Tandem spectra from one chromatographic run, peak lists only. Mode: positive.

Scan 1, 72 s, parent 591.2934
110.0705,14.53
178.1333,8.87
223.1561,15.33
244.1298,10.85
251.1507,10.39
332.1454,37.60
333.1490,6.56
361.1989,4.62
424.7161,6.46
474.2542,8.29
474.7538,5.58
517.7689,7.40
582.2860,4.52
591.2924,100.00

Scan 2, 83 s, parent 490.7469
84.0812,3.81
110.0720,13.78
116.0700,12.19
120.0813,4.32
129.1024,9.83
176.1178,3.07
229.1559,2.80
244.1278,5.24
245.1320,3.89
261.1264,4.61
360.6887,100.00
361.1896,39.40
361.6920,8.36
488.2559,3.15

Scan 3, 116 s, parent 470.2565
86.0959,4.98
130.0493,6.71
147.0774,9.78
151.0842,5.34
153.1383,5.62
181.0993,7.70
181.1338,37.50
199.0910,6.68
209.1283,11.00
227.0845,11.10
229.1016,8.85
244.1298,100.00
245.1328,13.87
452.2494,6.43

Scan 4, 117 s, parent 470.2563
130.0488,6.27
147.0768,10.41
151.0866,5.58
153.1392,6.10
181.0969,5.89
181.1334,38.62
182.1354,5.99
199.0907,9.13
209.1278,10.13
227.0849,12.13
229.0998,8.37
244.1293,100.00
245.1307,10.79
452.2519,8.51

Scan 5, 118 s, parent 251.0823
84.0798,18.18
88.0391,13.64
97.0682,10.71
120.0680,9.74
127.0884,11.69
127.1106,10.06
133.0748,11.04
144.0700,9.74
153.1021,10.39
177.1158,12.01
188.0724,11.69
197.1146,13.64
209.0526,12.66
251.0852,100.00

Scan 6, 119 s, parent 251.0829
86.0934,12.54
93.0451,6.63
110.0690,16.47
132.1052,7.37
156.1007,8.84
163.0928,7.37
166.0665,6.88
185.1234,7.62
202.1093,7.12
206.1742,10.32
207.1466,7.12
235.1242,8.36
249.0690,7.37
251.0851,100.00

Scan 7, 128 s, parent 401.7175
84.0785,47.34
129.0992,24.51
130.0465,15.15
136.0724,29.15
147.0730,35.82
181.1302,10.41
227.0978,15.45
233.1232,8.33
244.1236,100.00
245.1266,10.22
261.1169,12.32
281.1911,8.63
299.2006,22.46
396.2511,12.35

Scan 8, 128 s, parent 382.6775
84.0425,39.18
101.0684,24.83
110.0683,77.34
155.0890,33.08
167.0779,36.45
195.0725,27.81
196.0566,38.94
217.1181,32.50
244.1596,100.00
259.0693,27.29
266.1193,35.52
315.1454,36.35
341.6738,29.15
363.1693,68.02

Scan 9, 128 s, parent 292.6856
84.0420,13.77
84.0781,36.91
86.0944,82.57
102.0520,9.10
110.0686,9.77
129.0995,100.00
130.0473,26.05
147.0726,31.86
227.0968,30.64
242.1822,21.57
244.1238,65.04
245.1292,8.39
256.1584,16.31
284.1736,9.14

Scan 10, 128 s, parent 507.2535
84.0789,7.96
110.0683,37.04
129.0997,8.98
147.1093,4.83
226.1503,3.81
244.1603,26.88
245.1640,3.28
266.1555,9.12
371.6795,2.99
377.1825,3.42
395.1942,3.25
420.2036,2.74
438.7285,3.44
507.2538,100.00

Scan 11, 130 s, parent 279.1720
84.0392,8.29
84.0758,40.94
86.0918,19.56
116.0642,100.00
117.0673,4.35
120.0738,3.14
129.0951,68.99
130.0979,4.92
183.1398,5.00
208.1481,4.04
210.1493,3.44
212.1271,5.92
230.1384,23.23
256.1534,8.62

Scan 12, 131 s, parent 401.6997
84.0749,28.83
129.0932,14.55
130.0408,9.19
136.0662,24.65
147.0663,29.39
227.0874,15.76
233.1129,7.11
244.1133,100.00
245.1153,12.48
261.1068,10.65
281.1788,7.10
299.1882,24.37
338.8252,9.77
396.2350,10.99

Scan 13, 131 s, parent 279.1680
84.0385,4.96
84.0749,33.94
86.0902,25.07
116.0626,100.00
117.0658,5.09
129.0933,66.55
183.1372,4.27
185.1528,4.05
208.1436,4.51
210.1466,5.15
212.1260,4.26
230.1343,27.54
256.1487,10.66
270.1632,3.70

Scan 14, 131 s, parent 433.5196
84.0384,15.54
86.0908,15.64
101.0631,15.08
110.0637,35.79
183.1369,12.27
217.1039,44.87
221.0891,26.54
285.0822,19.36
296.1402,16.69
310.1220,12.11
314.1498,20.58
374.1464,12.12
388.1429,100.00
413.1326,12.95

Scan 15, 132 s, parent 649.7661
110.0622,12.62
217.1005,47.09
221.0852,25.61
235.0988,19.26
266.1015,11.07
285.0799,21.57
314.1455,100.00
315.1472,15.25
363.1483,11.42
413.1268,17.70
493.1982,20.15
493.6984,12.23
541.7186,13.44
649.7657,80.96

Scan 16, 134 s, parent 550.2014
86.0868,14.11
110.0588,59.91
137.0553,20.19
147.0602,8.96
165.0478,16.32
173.1086,13.43
193.0396,11.48
201.1009,11.22
227.0891,20.53
234.0826,17.37
443.1564,8.50
532.1926,100.00
533.1970,26.42
550.2014,46.70

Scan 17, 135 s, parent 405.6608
84.0334,8.59
84.0699,16.24
86.0854,29.69
110.0575,9.30
120.0652,28.37
129.0861,25.54
136.0584,100.00
147.0259,11.25
147.0574,13.31
180.0541,12.34
181.0739,14.92
233.1343,21.12
244.0986,47.09
261.1267,13.26

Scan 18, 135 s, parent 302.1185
84.0321,66.50
86.0844,56.15
130.0315,71.63
136.0568,83.30
147.0567,28.69
169.1096,39.77
187.0828,12.76
197.1006,100.00
198.1043,14.37
215.0985,22.07
227.0717,33.67
233.0958,40.94
244.0951,78.71
261.0871,34.59

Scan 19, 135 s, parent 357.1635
84.0322,65.62
84.0689,58.30
86.0841,100.00
102.0406,30.40
115.0702,25.66
129.0840,98.44
130.0319,27.66
148.0399,74.80
198.0981,14.16
213.1174,17.42
226.0876,69.58
228.1405,16.06
261.1082,15.23
339.1558,29.64

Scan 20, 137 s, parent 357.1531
84.0300,57.91
84.0665,41.50
86.0817,100.00
102.0379,27.22
110.0525,15.41
115.0668,22.23
129.0803,83.94
130.0283,29.08
148.0355,67.92
213.1102,15.15
226.0804,60.16
261.1001,16.10
339.1462,23.99
342.1918,15.77

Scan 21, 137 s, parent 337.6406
84.0662,59.33
86.0817,14.29
110.0514,13.40
116.0506,100.00
120.0600,20.91
129.0801,28.34
136.0519,54.64
143.0939,28.15
147.0529,8.82
233.0899,13.60
244.0885,40.19
244.1261,9.48
261.0772,9.74
299.1583,31.91

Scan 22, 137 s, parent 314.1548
86.0824,17.33
104.0345,16.77
112.0684,16.31
112.0937,29.10
155.0916,28.66
169.1055,18.02
183.0933,18.20
188.0623,21.36
197.0957,32.25
200.1180,19.04
201.0897,100.00
229.1165,31.62
272.0901,83.11
314.1545,20.30

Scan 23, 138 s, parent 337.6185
84.0283,8.49
116.0491,2.75
130.0261,15.45
136.0510,12.68
143.0917,74.80
144.0944,4.84
147.0492,21.36
171.0817,16.13
227.0612,11.02
233.0861,19.63
244.0845,100.00
245.0876,10.64
261.0755,13.96
268.1163,4.31

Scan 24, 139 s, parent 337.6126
84.0275,6.62
130.0244,17.20
136.0483,9.91
143.0895,70.65
144.0920,4.05
147.0471,19.64
171.0792,16.60
227.0576,11.63
233.0825,21.39
234.0852,2.55
244.0812,100.00
245.0841,9.31
261.0722,14.39
268.1130,4.54

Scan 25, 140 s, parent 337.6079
84.0262,8.10
86.0779,3.34
130.0222,19.56
136.0465,14.04
143.0874,71.73
144.0914,3.30
147.0452,23.95
171.0760,14.44
227.0557,11.61
233.0788,19.18
244.0774,100.00
245.0796,10.19
261.0684,13.23
268.1108,4.56

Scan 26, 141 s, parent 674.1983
130.0203,5.53
136.0447,4.31
143.0850,4.56
147.0426,16.78
227.0517,4.64
233.0759,13.15
244.0739,100.00
245.0759,11.76
261.0644,7.87
268.1053,5.23
431.1301,4.92
504.1313,67.77
505.1340,18.09
674.1985,18.77

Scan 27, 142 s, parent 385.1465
86.0741,8.64
127.0540,14.88
128.0732,1.96
155.0416,14.47
169.0907,3.45
171.0697,2.74
215.0844,100.00
216.0869,8.40
268.0968,4.13
272.0914,34.03
273.0939,4.09
286.1035,1.96
339.1521,2.22
385.1470,10.55

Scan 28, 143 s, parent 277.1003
84.0229,58.98
84.0591,16.36
86.0745,100.00
115.0573,16.09
130.0167,69.48
147.0378,25.17
169.0903,31.74
183.1040,55.81
190.0915,12.73
197.0780,18.71
211.0907,96.29
212.0945,14.29
227.0445,27.39
244.0669,80.03

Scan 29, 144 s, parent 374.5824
84.0205,7.08
84.0566,6.39
102.0258,7.61
104.0230,9.22
129.0655,6.50
147.0708,13.31
167.0341,61.08
185.0393,29.59
215.0231,11.21
217.0719,17.74
226.0916,8.53
233.0293,39.38
244.0964,100.00
245.0792,13.57

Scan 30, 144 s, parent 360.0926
86.0712,11.03
104.0229,22.09
110.0397,5.28
116.0368,9.74
120.0469,7.11
200.0827,9.95
201.0490,11.57
217.0726,22.17
229.0368,11.46
229.0897,100.00
230.0925,10.17
245.0594,17.04
263.0645,5.51
360.0923,35.50

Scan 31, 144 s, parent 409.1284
83.0364,18.54
86.0716,12.01
129.0654,3.78
139.0831,78.17
140.0856,6.16
153.0576,5.02
167.0706,49.15
169.0861,4.42
195.0573,100.00
196.0604,9.73
197.0708,5.81
199.1242,4.69
215.0779,32.20
298.0910,8.85

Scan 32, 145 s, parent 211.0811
86.0705,10.22
98.0323,2.66
114.0579,5.21
127.0462,1.14
138.0863,5.66
153.0204,1.44
154.0277,10.60
155.0320,2.16
155.1079,4.36
166.0721,1.24
183.0939,8.02
184.0967,1.64
195.0338,2.92
211.0813,100.00

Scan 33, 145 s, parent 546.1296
116.0355,16.49
136.0354,24.28
143.0748,12.89
171.0612,6.95
215.0750,7.32
233.0589,50.63
234.0617,6.61
261.0453,80.32
262.0490,12.62
268.0859,15.48
279.0504,13.28
376.0752,100.00
377.0774,21.89
431.1009,8.06

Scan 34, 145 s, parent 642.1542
115.0522,11.00
118.0506,3.92
143.0744,4.64
198.0648,10.17
226.0516,29.10
258.0313,3.88
355.0564,12.60
357.0707,5.65
396.1062,4.82
455.0781,3.92
472.0994,100.00
473.1025,23.77
525.1100,10.32
642.1536,17.27

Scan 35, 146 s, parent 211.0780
86.0691,9.88
98.0290,3.67
114.0552,1.51
138.0842,3.67
153.0166,1.12
154.0253,7.70
155.0302,0.97
155.1067,2.60
183.0919,10.11
184.0952,1.25
195.0305,2.29
211.0781,100.00

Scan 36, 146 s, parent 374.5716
84.0551,14.33
102.0230,13.42
104.0201,9.89
116.0333,11.47
120.0418,12.60
147.0667,17.22
167.0290,72.71
185.0347,34.72
215.0159,9.58
217.0656,15.60
233.0224,33.74
244.0890,100.00
245.0522,11.05
245.0701,9.98

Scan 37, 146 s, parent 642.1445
86.0690,5.14
115.0510,8.52
159.0399,5.51
198.0618,12.08
226.0482,30.93
244.0531,15.31
245.0379,5.77
355.0518,10.75
357.0634,6.99
472.0923,100.00
473.0961,22.22
525.0997,11.15
640.1645,7.40
642.1430,16.43

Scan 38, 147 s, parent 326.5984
84.0166,5.64
86.0682,34.03
130.0071,15.17
147.0285,22.71
169.0785,23.65
185.1048,39.99
191.0842,4.40
197.0641,12.90
211.0751,3.62
213.0901,17.68
227.0287,16.05
244.0496,100.00
245.0524,8.24
310.1112,13.88

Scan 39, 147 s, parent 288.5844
83.0327,3.56
86.0678,25.93
110.0350,100.00
111.0365,4.61
116.0323,72.02
117.0348,3.02
138.0201,3.91
161.0571,3.83
178.0755,23.49
211.0748,2.92
223.0824,40.01
224.0854,4.32
251.0683,41.99
252.0717,5.75

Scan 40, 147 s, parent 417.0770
116.0321,20.72
120.0410,28.03
127.0449,58.11
128.0468,4.64
155.0307,100.00
156.0329,6.42
217.0661,11.32
229.0792,20.96
245.0503,5.53
263.0529,12.49
274.0654,20.01
302.0512,53.66
303.0541,9.01
417.0766,14.69

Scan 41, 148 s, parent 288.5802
86.0668,27.27
110.0333,100.00
111.0352,4.83
116.0306,80.27
117.0333,3.71
138.0185,3.28
161.0542,3.72
178.0729,20.43
183.0865,3.97
206.0580,2.78
223.0790,42.07
224.0813,4.21
251.0646,54.64
252.0667,6.08

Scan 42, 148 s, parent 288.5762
86.0656,25.39
110.0317,100.00
111.0345,5.40
116.0290,76.95
117.0319,3.58
138.0163,3.57
161.0518,3.52
178.0706,22.23
183.0841,3.20
206.0558,3.19
223.0761,44.43
224.0786,4.51
251.0608,51.66
252.0636,6.15

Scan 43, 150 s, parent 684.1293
86.0629,17.52
213.0048,5.77
215.0559,31.86
230.0249,100.00
231.0275,10.13
243.0402,46.75
244.0428,6.02
329.0549,7.05
356.0810,27.64
357.0836,4.90
427.1270,6.29
455.1112,28.52
456.1143,6.80
684.1295,18.48

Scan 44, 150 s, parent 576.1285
110.0285,41.72
116.0256,11.17
178.0652,34.77
183.0786,30.18
211.0629,37.50
223.0695,46.44
229.0665,12.78
244.0358,9.21
251.0537,63.96
252.0564,9.12
326.0823,68.46
327.0848,12.14
461.1092,24.44
576.1285,100.00

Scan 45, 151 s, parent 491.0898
86.0618,1.18
119.0011,1.74
120.0326,2.17
136.0210,23.72
137.0234,2.03
183.0758,1.10
217.0471,1.12
229.0633,100.00
230.0659,11.75
235.0501,10.11
236.0535,1.52
245.0308,1.68
263.0339,6.00
344.0436,3.38

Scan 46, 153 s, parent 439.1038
86.0594,20.56
98.0174,9.54
116.0215,4.20
126.0009,8.59
142.0617,4.14
183.0709,39.55
184.0743,4.12
211.0539,64.89
212.0576,6.99
229.0567,73.29
230.0602,9.94
326.0674,100.00
327.0706,17.96
439.1037,33.94

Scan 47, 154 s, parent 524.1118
86.0579,17.55
116.0190,27.12
169.0584,67.04
185.0825,20.61
197.0413,100.00
198.0430,9.26
213.0663,23.18
215.0441,7.92
310.0752,39.36
312.0538,95.95
313.0558,16.78
381.1163,10.00
409.1000,27.17
524.1061,7.45

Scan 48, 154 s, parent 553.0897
86.0580,4.51
125.9986,1.78
141.0389,3.07
155.0489,4.96
183.0313,2.05
200.0506,13.46
228.0331,6.19
229.0528,33.30
230.0566,3.34
325.0425,4.83
326.0628,100.00
327.0658,16.80
328.0672,1.67
553.0885,4.18

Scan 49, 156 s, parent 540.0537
86.0558,23.36
141.0350,9.75
155.0444,13.21
183.0259,8.96
183.0630,15.37
200.0448,69.48
201.0450,7.55
211.0451,9.28
215.0377,100.00
216.0393,12.12
228.0264,19.54
308.0523,8.25
316.0389,8.03
418.0445,7.84

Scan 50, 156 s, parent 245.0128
98.0132,8.26
103.0031,1.98
120.0239,46.29
121.0268,5.95
125.0085,1.43
126.0195,1.05
130.9862,1.07
137.0052,1.45
152.9928,3.91
154.0004,28.27
155.0039,2.12
172.0305,3.46
217.0310,8.70
245.0130,100.00

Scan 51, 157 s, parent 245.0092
98.0125,12.57
99.0142,1.09
103.0040,1.72
120.0217,55.03
121.0236,4.50
125.0103,1.50
126.0177,1.73
152.9909,4.99
153.9987,38.38
154.9982,2.28
172.0290,3.60
197.0347,1.26
217.0284,9.20
245.0089,100.00

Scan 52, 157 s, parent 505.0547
86.0540,8.51
136.0092,18.74
197.0311,2.23
198.0271,3.33
212.9840,3.59
226.0087,6.41
229.0430,100.00
230.0009,28.37
230.0456,11.55
231.0024,3.80
249.0376,9.52
277.0188,3.88
339.0374,2.92
468.0179,2.06

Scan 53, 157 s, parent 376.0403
86.0544,7.65
116.0129,3.81
120.0222,42.07
121.0260,3.78
136.0087,7.85
183.0601,5.46
185.0754,5.59
217.0279,19.51
218.0295,3.35
229.0435,100.00
230.0457,9.51
245.0088,17.79
263.0108,3.54
376.0396,26.59

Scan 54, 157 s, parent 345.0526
86.0541,30.37
110.0173,100.00
111.0201,5.70
116.0137,40.65
165.9798,12.57
178.0471,24.89
183.0600,7.94
217.0442,7.87
223.0465,49.58
229.0433,57.91
230.0462,7.68
234.0094,7.76
251.0275,80.52
252.0300,11.24

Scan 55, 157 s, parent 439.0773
86.0544,41.80
98.0115,5.65
116.0133,24.05
183.0600,53.32
184.0638,6.12
211.0412,100.00
212.0424,9.46
213.0530,6.82
229.0431,37.65
324.0702,57.08
325.0735,8.54
326.0487,40.97
327.0506,5.71
439.0767,75.29

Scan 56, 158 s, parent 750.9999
136.0092,19.38
169.0506,18.77
197.0317,13.18
199.0104,5.80
217.0270,5.04
233.0142,12.26
260.9963,14.40
263.0101,17.77
326.0124,6.81
344.0144,6.68
488.9958,23.67
490.0003,6.48
747.9787,5.83
750.9991,100.00

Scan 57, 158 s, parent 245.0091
98.0114,13.38
103.0021,2.94
120.0209,52.73
121.0258,4.19
126.0171,3.30
136.9994,2.65
148.0010,2.35
152.9887,5.20
153.9984,34.59
155.0037,4.51
172.0274,9.68
197.0352,2.52
217.0269,10.86
245.0086,100.00

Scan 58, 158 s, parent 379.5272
84.0041,26.17
102.0059,45.68
118.0299,100.00
120.0232,47.49
143.0492,59.86
171.0310,48.97
199.0127,26.00
217.0309,97.51
226.9945,61.08
229.0097,32.57
245.0120,76.22
268.0378,46.26
326.0153,20.89
344.0181,79.15

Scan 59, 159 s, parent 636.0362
116.0151,12.56
120.0233,29.71
136.0106,18.25
233.0176,50.24
233.0537,10.79
260.9994,60.79
261.0339,7.56
262.0018,9.58
279.0011,10.05
358.0426,12.62
376.0080,100.00
377.0105,22.27
521.0279,9.45
636.0368,9.47

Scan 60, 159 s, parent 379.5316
84.0053,27.81
102.0076,37.13
118.0312,100.00
120.0254,50.68
143.0517,54.10
171.0320,40.58
183.0282,20.43
199.0153,30.91
217.0330,89.79
226.9976,60.74
229.0130,35.55
245.0144,77.25
268.0418,52.44
344.0228,75.98

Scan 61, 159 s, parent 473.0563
86.0566,3.28
120.0255,6.10
183.0648,2.27
217.0324,16.87
218.0363,1.85
229.0480,100.00
230.0499,12.32
231.0533,1.54
245.0144,12.87
246.0191,1.42
263.0161,2.59
376.0496,7.97
377.0482,1.86
473.0571,6.94

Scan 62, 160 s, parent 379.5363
84.0062,24.23
102.0079,39.04
118.0326,100.00
120.0269,33.67
143.0530,50.68
169.0203,21.00
171.0366,31.52
199.0170,23.22
217.0344,80.62
226.9989,65.62
229.0134,33.81
245.0170,69.43
268.0443,49.44
344.0255,44.43

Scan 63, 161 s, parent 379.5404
86.0581,26.68
102.0102,48.17
118.0339,91.11
120.0277,38.43
143.0546,50.68
171.0374,43.09
183.0352,26.12
199.0176,35.45
217.0385,87.45
227.0016,82.76
229.0515,24.44
245.0184,100.00
268.0466,57.76
344.0325,81.49

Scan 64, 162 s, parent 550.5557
127.0318,4.50
133.0035,4.40
136.0169,25.12
155.0147,18.44
183.0712,9.95
212.9964,9.22
217.0402,14.26
230.0146,100.00
231.0168,10.44
235.0432,15.43
245.0223,6.94
263.0263,8.65
337.0789,10.66
365.0622,17.36

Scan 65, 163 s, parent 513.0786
84.0099,5.73
120.0319,16.49
126.0033,5.11
171.0795,29.03
195.0338,6.90
199.0635,15.14
217.0455,13.02
227.0106,6.39
245.0143,100.00
246.0165,12.52
292.0467,5.58
342.0425,11.44
455.0815,12.94
472.1004,4.71

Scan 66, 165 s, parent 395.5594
86.0629,45.68
110.0311,23.84
116.0279,30.62
120.0328,43.29
136.0228,100.00
145.0213,28.34
155.0211,25.73
203.0038,21.33
217.0188,22.34
217.0502,46.04
229.0667,97.22
233.0385,28.74
245.0345,26.73
261.0248,27.49

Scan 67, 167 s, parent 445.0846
120.0368,11.68
127.0412,11.68
136.0269,100.00
155.0261,15.25
217.0558,22.75
229.0727,54.49
235.0600,56.15
236.0635,7.85
245.0408,19.63
263.0445,16.09
286.0732,13.78
383.0917,57.18
384.0934,12.98
399.0591,29.03

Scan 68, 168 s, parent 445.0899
120.0391,12.18
127.0422,12.84
136.0281,100.00
155.0269,21.78
217.0579,25.51
229.0751,66.02
235.0625,62.99
236.0654,10.58
245.0439,25.51
263.0468,17.16
286.0766,14.88
383.0962,70.17
384.0979,14.10
399.0649,33.91

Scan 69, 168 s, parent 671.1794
120.0387,9.28
126.0110,3.67
171.0894,2.71
195.0453,2.88
217.0582,14.79
245.0430,9.36
263.0475,5.29
279.0728,9.79
360.0677,3.78
376.0923,8.14
473.1115,100.00
474.1143,26.46
475.1155,3.02
671.1804,6.87

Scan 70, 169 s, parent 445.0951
120.0415,10.60
127.0427,9.54
136.0295,100.00
155.0303,16.52
217.0614,24.11
229.0780,48.71
235.0655,54.83
236.0672,8.22
245.0464,21.07
263.0506,15.65
286.0804,14.50
383.0993,47.71
384.1037,10.53
399.0684,27.76

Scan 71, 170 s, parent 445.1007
86.0685,10.77
116.0312,10.47
127.0463,9.71
136.0317,100.00
155.0311,21.80
217.0639,30.76
229.0799,64.60
235.0682,71.19
245.0498,27.47
263.0540,19.04
286.0833,18.19
383.1054,54.25
384.1058,11.17
399.0735,26.46

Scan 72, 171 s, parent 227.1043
86.0327,2.17
86.0691,47.34
114.0544,8.59
115.0563,2.38
115.0786,2.38
121.0305,2.09
153.0555,2.09
154.1098,8.87
182.0482,3.03
182.0988,13.64
183.0911,3.25
199.1161,9.45
212.0378,2.09
227.1048,100.00

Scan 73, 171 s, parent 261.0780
86.0690,20.97
91.0251,3.50
103.0234,4.30
112.9973,3.47
114.0555,13.67
120.0434,100.00
121.0462,7.27
170.0516,3.77
188.0838,17.97
216.0686,13.20
217.0716,3.07
233.0938,25.61
234.0954,3.10
261.0787,97.75

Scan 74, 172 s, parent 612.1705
120.0440,21.64
171.0976,42.19
174.0138,55.47
199.0488,22.71
199.0848,93.21
217.0675,22.55
227.0347,36.60
245.0412,72.12
259.0784,24.12
287.0639,66.26
298.1233,28.17
342.0797,20.15
344.0789,100.00
583.1479,43.46

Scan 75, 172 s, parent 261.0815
86.0700,49.83
92.0305,3.51
113.0014,6.05
114.0581,10.96
120.0438,100.00
121.0476,7.45
132.0421,4.64
146.0523,3.24
170.0546,6.16
188.0865,27.59
189.0920,3.51
216.0737,12.59
233.0955,32.08
261.0811,83.06

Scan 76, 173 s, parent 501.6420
86.0711,47.24
120.0452,22.34
127.0505,15.59
136.0364,54.05
155.0368,28.12
185.1118,64.75
213.0986,43.04
217.0706,22.67
229.0888,100.00
230.0914,14.31
245.0576,19.32
286.0930,20.63
383.1181,54.83
399.0872,19.75

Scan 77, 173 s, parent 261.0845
86.0714,39.48
103.0265,8.81
105.0370,10.28
115.0234,7.50
120.0459,100.00
121.0469,17.30
132.0412,12.89
170.0645,8.32
188.0913,26.76
206.0300,13.87
233.1002,30.66
234.0995,11.91
241.0844,7.67
261.0859,67.53

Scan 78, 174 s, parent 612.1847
120.0477,22.00
171.1014,34.69
174.0178,100.00
199.0523,15.70
199.0886,54.25
217.0736,24.85
227.0405,17.09
245.0496,32.91
259.0844,25.34
287.0706,62.45
342.0867,16.98
344.0869,52.00
345.0880,15.93
583.1611,23.06

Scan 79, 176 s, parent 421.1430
116.0414,1.56
124.0815,1.65
136.0672,2.94
137.0359,1.45
151.0862,65.92
152.0887,9.93
169.0910,2.11
179.0752,15.50
207.0628,100.00
208.0658,12.81
209.0696,1.50
215.0868,74.51
216.0882,6.51
217.0909,1.27

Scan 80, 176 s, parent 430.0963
116.0426,4.01
144.0453,3.04
174.0162,26.56
180.0583,5.73
202.0052,7.20
229.0992,100.00
230.0995,11.21
271.0456,6.56
299.0368,18.43
299.1053,7.78
300.0367,4.04
327.0927,5.56
382.0994,3.31
430.1012,5.09

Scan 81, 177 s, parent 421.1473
116.0433,2.68
130.0349,3.72
135.0609,2.22
136.0374,2.58
136.0674,3.48
151.0880,65.92
152.0925,7.97
179.0773,13.07
207.0653,100.00
208.0665,13.05
215.0902,65.14
216.0912,4.83
229.1048,3.17
421.1454,3.08

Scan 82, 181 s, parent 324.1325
120.0569,6.51
121.0533,5.58
137.0454,14.09
138.0484,3.99
138.0656,3.06
150.0515,10.02
151.0591,7.76
151.0938,14.60
167.0919,3.48
178.0454,7.64
179.0842,45.53
180.0867,6.64
207.0739,24.01
324.1318,100.00

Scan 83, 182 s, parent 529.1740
130.0423,36.35
131.0455,4.60
158.0339,3.30
209.0727,2.45
227.0362,2.60
227.0795,82.13
228.0811,10.22
229.1160,28.37
230.1152,3.26
255.0688,100.00
256.0713,16.10
283.0603,61.43
284.0614,9.92
380.0936,14.21

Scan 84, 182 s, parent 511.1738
120.0604,2.51
130.0445,29.10
131.0462,2.51
227.0821,51.81
228.0843,9.59
229.1188,23.23
230.1204,2.53
245.0767,4.85
255.0722,100.00
256.0756,16.66
257.0794,2.27
283.0623,45.68
284.0681,9.31
380.1021,7.40

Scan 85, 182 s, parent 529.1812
86.0809,6.15
120.0613,5.19
130.0434,44.19
134.0736,4.67
227.0819,85.55
228.0856,12.96
229.1183,56.20
230.1205,5.86
255.0731,100.00
256.0741,17.87
283.0629,70.51
284.0654,6.64
380.0976,15.43
381.0951,5.02

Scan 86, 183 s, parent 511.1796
86.0834,7.50
120.0598,4.65
130.0459,26.66
131.0495,4.41
227.0838,58.40
228.0883,7.26
229.1226,23.49
230.1204,4.90
245.0766,11.19
255.0751,100.00
256.0765,16.66
283.0656,52.44
284.0677,12.30
380.1056,10.13

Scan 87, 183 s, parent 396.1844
86.0833,10.83
120.0626,12.12
126.0741,11.09
154.0612,23.73
185.0811,31.20
194.0889,12.63
195.0619,21.58
212.0860,100.00
213.0907,14.44
223.1090,34.23
229.1223,89.70
279.0930,20.12
280.1376,12.21
353.1444,59.57

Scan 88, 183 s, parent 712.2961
160.0256,21.25
183.1218,8.39
228.0785,33.28
229.1196,10.66
245.0756,8.54
245.0926,8.27
246.0881,10.02
274.0782,100.00
275.0802,21.11
359.1581,15.64
387.1451,83.59
388.1511,18.21
473.2083,10.78
712.3017,8.58

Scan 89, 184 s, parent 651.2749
86.0824,2.77
130.0288,3.90
147.0542,10.74
197.0996,3.00
215.1084,4.40
217.1065,2.28
227.0683,2.53
229.1247,2.54
244.0930,100.00
245.0978,9.22
309.1356,13.00
408.1928,4.06
409.2184,2.60
440.1837,3.39

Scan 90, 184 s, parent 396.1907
84.0698,19.58
86.0856,25.93
116.0561,17.30
154.0646,38.18
154.0982,20.56
183.0657,20.89
185.0804,34.74
212.0879,100.00
213.0898,17.13
223.1157,36.21
229.1240,50.24
325.1616,31.32
353.1465,45.36
354.1501,17.13

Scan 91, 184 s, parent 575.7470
84.0329,53.08
86.0841,54.10
116.0516,62.60
120.0650,94.24
154.0665,51.03
197.1395,45.24
227.0703,48.29
229.1220,68.36
245.0756,44.21
247.1107,73.83
251.1138,45.92
326.1609,48.63
342.1341,48.29
344.1336,100.00

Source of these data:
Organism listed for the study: Escherichia coli
Mass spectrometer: maXis 4G
Material: culture supernatant
Medium: tryptic soy broth
Extract: solid-phase extraction, methanol eluate
Data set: AMG Bloom Attack
